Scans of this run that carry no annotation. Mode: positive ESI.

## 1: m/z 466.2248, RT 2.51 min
strong (>30%): 82.0653 129.1036 130.0888 136.0729 310.1771 318.2176 336.2285 362.2078 363.2099 379.2741 380.2159 423.2575 425.2383 426.2455
medium (5-30%): 106.0509 140.0687 159.0912 168.0803 244.0633 287.9637

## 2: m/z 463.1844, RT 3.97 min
strong (>30%): 463.1818
medium (5-30%): 84.0824 110.0735 194.1180 350.2063 368.2126 448.1594 461.2532
weak (<5%): 120.0802 152.0706 156.0783 237.1261 264.0948 370.8775

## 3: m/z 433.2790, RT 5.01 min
strong (>30%): 433.2777
medium (5-30%): 133.1033 431.2231 431.2762
weak (<5%): 185.1332

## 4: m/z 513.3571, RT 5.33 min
strong (>30%): 513.3550
medium (5-30%): 163.1488 173.1350 184.0733 261.0245 279.0385 481.0800 500.2462 511.2976 511.3421
weak (<5%): 123.1196 279.1719

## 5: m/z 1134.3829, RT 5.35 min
strong (>30%): 513.3560 644.0104
medium (5-30%): 514.3622 645.0154
weak (<5%): 511.3461 515.3587

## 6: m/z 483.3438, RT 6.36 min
strong (>30%): 481.3274 483.3461

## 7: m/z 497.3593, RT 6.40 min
strong (>30%): 497.3618
medium (5-30%): 184.0729 495.3137
weak (<5%): 95.0836 135.1158 137.1348 161.1350 163.1468 189.1649 193.1584 201.1629 219.1746 245.1893 263.2054 439.3569 440.3542 457.3604

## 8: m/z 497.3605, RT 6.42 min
strong (>30%): 497.3609
medium (5-30%): 147.1228 184.0752 495.3057
weak (<5%): 165.1313 371.1768

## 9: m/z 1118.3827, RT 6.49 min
strong (>30%): 497.3620 644.0102
medium (5-30%): 498.3678 645.0112
weak (<5%): 499.3813 646.0140

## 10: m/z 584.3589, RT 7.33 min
strong (>30%): 561.3457 562.3472
medium (5-30%): 279.2353 466.9646 543.3362 544.3511 558.0187 563.3524 579.3566 581.2888

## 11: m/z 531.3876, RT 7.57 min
strong (>30%): 531.3859
weak (<5%): 262.9224

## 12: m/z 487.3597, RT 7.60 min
strong (>30%): 487.3608
medium (5-30%): 319.1063 320.1113 375.1724 376.1783 485.3316
weak (<5%): 431.2339

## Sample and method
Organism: Mus musculus
Instrument: maXis
Preparation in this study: Samples extracted in 1:1 methanol/water with sulfamethazine, homogenized, dried and resuspended with sulfadimethoxine; C18 reversed-phase UHPLC-MS/MS on a Q-Exactive.
Material: feces
Genotype: TH-Cre
Treatment: activating DREADD virus with C21
Time: day 1 of C21
